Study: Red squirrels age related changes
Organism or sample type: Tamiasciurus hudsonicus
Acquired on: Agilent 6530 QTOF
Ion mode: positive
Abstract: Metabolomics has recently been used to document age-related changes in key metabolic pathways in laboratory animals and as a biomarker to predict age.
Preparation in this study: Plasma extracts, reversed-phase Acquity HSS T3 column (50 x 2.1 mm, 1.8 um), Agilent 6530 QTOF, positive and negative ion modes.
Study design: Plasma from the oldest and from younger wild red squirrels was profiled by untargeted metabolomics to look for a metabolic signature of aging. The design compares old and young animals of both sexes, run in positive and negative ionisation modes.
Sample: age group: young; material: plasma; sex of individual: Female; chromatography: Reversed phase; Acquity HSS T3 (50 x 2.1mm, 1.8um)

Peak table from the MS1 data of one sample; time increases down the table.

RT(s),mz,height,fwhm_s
1044,131.940,1.7e3,8
1045,345.170,2.2e3,3
1046,343.177,2.2e3,12
1046,173.974,1.8e3,28
1047,383.171,2.8e3,10
1047,143.032,2.4e3,26
1048,129.983,2.5e3,24
1049,230.248,5.6e3,5
1049,223.167,5.0e3,5
1049,131.940,1.9e3,7
1049,132.003,1.8e3,148
1049,201.184,1.8e3,5
1049,127.979,1.7e3,7
1050,273.105,2.3e3,6
1052,191.144,1.7e3,7
1052,143.961,7.9e3,19
1052,279.056,5.6e3,5
1052,234.590,5.3e3,4
1052,217.085,4.8e3,5
1052,137.542,2.6e3,6
1052,320.082,1.8e3,5
1053,312.068,3.4e3,5
1053,326.045,2.9e3,5
1053,271.226,2.8e3,3
1053,193.124,2.8e3,6
1053,127.030,2.2e3,4
1053,303.232,2.0e3,5
1053,321.242,3.7e3,5
1053,200.025,2.5e3,62
1055,277.181,3.6e3,6
1056,249.151,2.9e3,4
1056,209.152,1.7e3,5
1057,274.274,2.4e3,6
1057,129.984,2.7e3,12
1058,289.237,2.9e3,4
1058,327.186,2.4e3,6
1059,253.216,7.8e3,5
1059,333.183,1.7e3,5
1060,140.993,3.0e3,20
1060,334.297,2.4e3,6
1060,143.030,2.1e3,5
1060,409.165,1.7e3,7
1061,255.159,2.1e3,5
1061,131.938,1.9e3,16
1062,144.980,1.9e3,14
1062,251.165,2.0e3,3
1063,194.148,3.4e3,6
1064,249.182,4.4e3,7
1064,227.201,2.4e3,4
1064,259.134,1.7e3,3
1065,461.254,3.9e3,6
1065,541.227,2.2e3,4
1065,519.256,2.3e3,6
1066,142.066,2.2e3,14
1066,343.206,1.8e3,5
1068,143.032,2.4e3,30
1068,274.092,3.6e3,5
1068,251.164,2.2e3,7
1068,315.199,1.8e3,4
1069,267.158,5.2e3,5
1069,355.192,1.9e3,6
1069,140.962,2.3e3,16
1069,315.195,1.8e3,6
1070,143.994,3.2e3,2
1070,317.187,3.6e3,5
1071,295.192,5.8e3,6
1071,273.183,5.3e3,3
1071,194.118,2.1e3,128
1071,233.189,2.8e3,3
1071,116.029,2.0e3,104
1072,357.207,2.8e3,9
1073,230.248,5.3e3,6
1073,143.960,8.4e3,22
1073,168.983,3.4e3,279
1073,127.030,2.2e3,14
1074,410.288,1.8e3,6
1075,140.989,2.9e3,3
1075,743.310,2.4e3,5
1076,223.133,5.1e3,6
1076,143.992,3.7e3,3
1076,235.170,1.8e3,5
1077,142.067,2.1e3,5
1077,233.155,1.8e3,5
1078,271.135,3.8e3,6
1078,344.227,2.5e3,4
1078,291.158,5.0e3,4
1078,249.156,3.2e3,5
1078,269.175,2.2e3,6
1078,251.164,2.1e3,7
1079,173.974,1.8e3,35
1079,199.169,2.3e3,5
1080,221.151,4.5e3,6
1080,131.939,2.0e3,17
1082,814.834,7.8e3,5
1082,140.962,2.3e3,5
1082,529.313,2.0e3,5
1082,814.837,8.3e3,4
1082,824.573,3.2e3,5
1082,820.581,2.8e3,7
1082,820.336,2.2e3,6
1083,143.962,8.1e3,12
1083,519.330,3.6e3,5
1083,479.337,2.3e3,5
1083,409.260,2.2e3,5
1083,129.026,1.8e3,3
1083,167.013,8.0e3,537
1083,356.281,2.5e3,6
1085,550.313,1.7e3,5
1086,231.136,2.7e3,8
1086,280.191,2.0e3,5
1086,351.216,2.0e3,6
1087,140.988,2.8e3,4
1087,127.981,1.9e3,38
1088,143.032,2.3e3,39
1088,261.182,2.1e3,6
1088,267.158,7.7e3,5
1088,227.165,4.1e3,4
1088,142.066,2.2e3,12
1089,566.354,3.4e3,6
1089,241.178,2.7e3,5
1089,129.126,1.7e3,6
1089,281.174,1.8e3,4
1090,140.962,2.2e3,7
1090,309.203,3.7e3,6
1093,291.193,1.9e3,5
1094,140.994,3.0e3,6
1095,355.190,1.8e3,5
1096,297.188,2.7e3,5
1096,127.979,2.1e3,17
1098,287.163,1.7e3,5
1098,359.218,1.7e3,5
1098,357.204,8.4e3,5
1098,140.991,3.1e3,5
1099,335.222,3.6e3,7
1099,317.211,2.0e3,6
1099,149.060,4.6e3,6
1099,954.724,1.9e3,10
1100,240.165,2.1e3,7
1100,954.923,2.0e3,11
1100,199.169,3.4e3,5
1101,111.117,2.9e3,5
1102,207.136,3.4e3,5
1102,110.009,4.7e3,678
1102,185.153,2.4e3,7
1104,349.201,1.7e3,4
1104,382.296,3.1e3,6
1105,651.146,6.8e3,6
1105,674.138,6.2e3,5
1106,348.081,2.0e3,7
1106,700.130,1.8e3,5
1106,101.964,1.7e3,59
1107,183.137,2.0e3,6
1109,283.192,2.2e3,2
1111,461.248,1.8e3,4
1111,273.111,5.1e3,5
1111,127.030,1.9e3,5
1112,469.187,2.5e3,4
1112,477.299,1.7e3,7
1113,251.160,2.1e3,12
1113,285.103,7.6e3,5
1114,254.085,4.9e3,5
1114,335.222,3.9e3,6
1114,317.211,2.9e3,6
1114,297.113,2.2e3,5
1114,243.091,1.8e3,4
1114,261.129,1.7e3,5
1114,371.222,1.7e3,5
1114,554.247,7.9e3,9
1114,295.112,4.1e3,6
1114,516.299,3.5e3,9
1115,462.268,5.7e3,9
1115,570.219,3.9e3,9
1115,533.326,3.1e3,9
1115,569.213,2.6e3,10
1115,771.407,2.0e3,4
1115,460.264,6.5e3,5
1115,560.264,3.8e3,8
1116,404.301,8.3e3,5
1116,358.295,6.4e3,6
1116,446.255,6.3e3,5
1116,137.060,6.0e3,5
1116,851.399,5.1e3,3
1116,454.244,4.4e3,6
1116,253.178,4.1e3,5
1116,453.171,3.4e3,5
1116,227.084,3.1e3,6
1116,716.417,2.5e3,4
1116,535.262,2.3e3,5
1116,285.192,1.8e3,4
1116,213.185,3.1e3,5
1116,119.086,2.5e3,6
1116,269.137,1.7e3,7
1117,142.066,2.1e3,4
1117,269.132,2.0e3,6
1118,127.031,2.0e3,6
1119,127.981,1.8e3,28
1120,140.994,3.1e3,12
1120,385.187,1.9e3,3
1120,235.168,1.7e3,5
1121,239.162,2.4e3,6
1121,199.170,2.6e3,6
1123,872.785,1.7e3,6
1124,343.224,5.5e3,5
1126,97.969,7.3e3,374
1126,140.962,2.2e3,4
1126,155.141,2.8e3,4
1126,215.164,2.0e3,4
1127,237.147,6.8e3,4
1127,357.191,3.3e3,4
1127,469.280,1.7e3,7
1127,237.150,6.5e3,6
1127,277.180,1.8e3,11
1128,221.152,3.0e3,6
1129,697.302,1.8e3,9
1131,128.988,7.5e3,376
1132,140.993,3.5e3,9
1132,351.216,1.8e3,11
1132,357.204,7.3e3,5
1132,335.222,4.4e3,8
1134,143.033,2.6e3,17
1134,198.185,4.0e3,4
1135,220.168,2.7e3,5
1135,131.939,1.9e3,5
1135,243.137,2.7e3,5
1137,221.152,1.7e3,4
1138,140.962,1.9e3,4
1139,140.993,3.2e3,14
1139,355.246,2.9e3,4
1140,143.959,8.8e3,9
1140,235.164,2.1e3,8
1140,353.232,1.9e3,19
1141,200.025,2.4e3,135
1141,235.169,2.0e3,8
1141,249.183,8.6e3,5
1141,135.117,1.7e3,5
1142,191.179,2.9e3,5
1142,209.191,2.5e3,5
1143,143.030,2.6e3,15
1144,144.980,1.7e3,23
1145,519.330,6.2e3,5
1145,479.335,5.0e3,4
1145,461.323,2.2e3,6
1146,127.981,1.8e3,12
1146,265.179,3.6e3,6
1148,328.231,3.7e3,5
1149,101.964,1.7e3,84
1150,343.223,2.1e3,5
1151,113.964,4.4e3,375
1151,127.030,2.4e3,6
1153,343.295,3.9e3,5
1153,221.153,2.5e3,8
1153,243.136,5.3e3,7
1153,131.937,1.9e3,21
1154,357.206,3.8e3,6
1154,289.180,1.9e3,6
1155,195.105,2.5e3,26
1155,186.187,1.7e3,5
1155,131.941,1.7e3,4
1156,140.962,2.3e3,12
1157,209.189,3.0e3,6
1157,353.231,2.3e3,7
1157,223.204,2.1e3,4
1157,191.180,3.9e3,4
1157,135.116,2.0e3,4
1157,173.970,1.8e3,5
1157,235.169,1.7e3,10
1158,395.205,2.1e3,5
1159,140.994,3.0e3,12
1161,233.191,6.4e3,5
1161,127.978,1.8e3,4
1161,139.966,3.1e3,44
1161,359.220,2.3e3,5
1162,281.175,3.1e3,4
1163,221.121,3.6e3,3
1163,294.208,3.0e3,5
1163,235.166,1.7e3,3
1164,127.030,2.1e3,7
1166,440.297,3.3e3,5
1166,137.061,1.8e3,5
1166,461.216,4.2e3,5
1166,265.179,2.5e3,6
1166,439.232,1.8e3,5
1166,127.979,1.7e3,5
1167,400.308,3.7e3,5
1167,273.183,4.7e3,8
1167,437.194,1.6e3,4
1170,357.206,2.8e3,6
1170,116.986,5.1e3,256
1170,123.004,3.3e3,268
1170,168.983,3.1e3,50
1170,195.105,2.1e3,21
1171,293.209,2.4e3,5
1171,194.594,2.2e3,5
1171,285.147,6.0e3,5
1171,235.166,3.9e3,7
1171,140.962,2.6e3,32
1171,263.167,2.5e3,4
1171,213.184,1.9e3,6
1172,142.967,4.8e3,32
1172,235.168,4.1e3,6
1172,129.982,2.9e3,124
1173,372.312,4.8e3,6
1173,413.267,1.8e3,4
1175,512.336,6.7e3,4
1175,127.030,2.1e3,14
1175,534.318,1.7e3,5
1175,359.220,3.5e3,5
1175,338.268,3.4e3,5
1175,301.216,3.0e3,6
1176,145.955,4.5e3,213
1177,186.984,4.6e3,178
1177,132.003,1.6e3,31
1178,343.229,2.1e3,6
1179,265.177,1.7e3,8
1179,143.032,2.6e3,61
1179,298.273,2.1e3,5
1179,142.067,1.9e3,5
1179,85.043,1.6e3,30
1180,99.970,4.0e3,150
1180,420.279,2.1e3,5
1181,357.204,4.6e3,5
1181,371.207,2.7e3,4
1181,289.182,2.9e3,5
1181,251.198,2.7e3,5
1182,565.306,3.6e3,5
1182,317.212,2.2e3,11
1183,127.981,2.0e3,25
1183,325.200,2.9e3,3
1184,293.210,2.6e3,5
1184,606.341,8.6e3,6
1184,301.217,4.9e3,6
1184,337.233,2.0e3,9
1184,285.222,1.6e3,5
1186,277.182,4.4e3,4
1186,197.082,2.4e3,5
1187,203.109,1.9e3,4
1187,267.194,7.9e3,5
1187,479.337,2.6e3,3
1187,501.319,1.7e3,6
1188,227.201,5.6e3,5
1188,315.230,1.8e3,4
1188,435.203,2.9e3,6
1188,249.183,1.7e3,16
1189,435.199,2.8e3,6
1190,325.198,3.0e3,6
1191,357.205,3.7e3,5
1191,337.235,2.6e3,17
1191,199.170,2.1e3,7
1191,221.152,4.3e3,5
1192,123.004,2.8e3,16
1192,262.147,2.1e3,3
1192,239.165,6.1e3,5
1192,835.868,4.7e3,5
1193,606.342,8.1e3,5
1193,263.165,1.8e3,5
1194,399.201,4.7e3,5
1194,332.281,3.0e3,6
1195,140.993,3.7e3,42
1195,325.202,2.5e3,11
1195,129.982,2.4e3,16
1195,158.012,2.0e3,8
1195,131.940,1.7e3,8
1196,752.422,4.9e3,3
1197,265.180,2.3e3,6
1198,301.179,8.7e3,4
1198,297.234,1.6e3,3
1199,296.223,5.5e3,5
1199,420.279,2.9e3,6
1201,612.289,2.2e3,6
1201,371.206,4.8e3,5
1202,606.333,4.6e3,5
1202,445.332,3.8e3,5
1202,463.341,3.2e3,5
1202,519.307,2.3e3,2
1202,622.305,2.1e3,6
1202,252.128,1.7e3,5
1202,561.300,1.6e3,4
1207,354.245,2.7e3,4
1208,336.222,1.8e3,4
1208,239.165,3.1e3,6
1209,261.147,4.8e3,8
1210,791.893,2.1e3,5
1212,432.332,3.7e3,5
1212,281.174,4.7e3,5
1213,113.964,2.0e3,42
1213,249.185,5.7e3,5
1213,221.153,1.9e3,6
1214,301.142,4.1e3,5
1214,149.021,1.7e3,4
1215,241.182,2.3e3,4
1215,263.163,6.6e3,4
1219,225.150,6.9e3,4
1220,415.281,1.9e3,7
1221,167.013,2.9e3,29
1221,167.016,2.5e3,7
1222,142.968,2.1e3,35
1223,261.149,3.0e3,6
1223,261.146,3.1e3,4
1223,239.166,2.6e3,4
1224,126.978,4.1e3,13
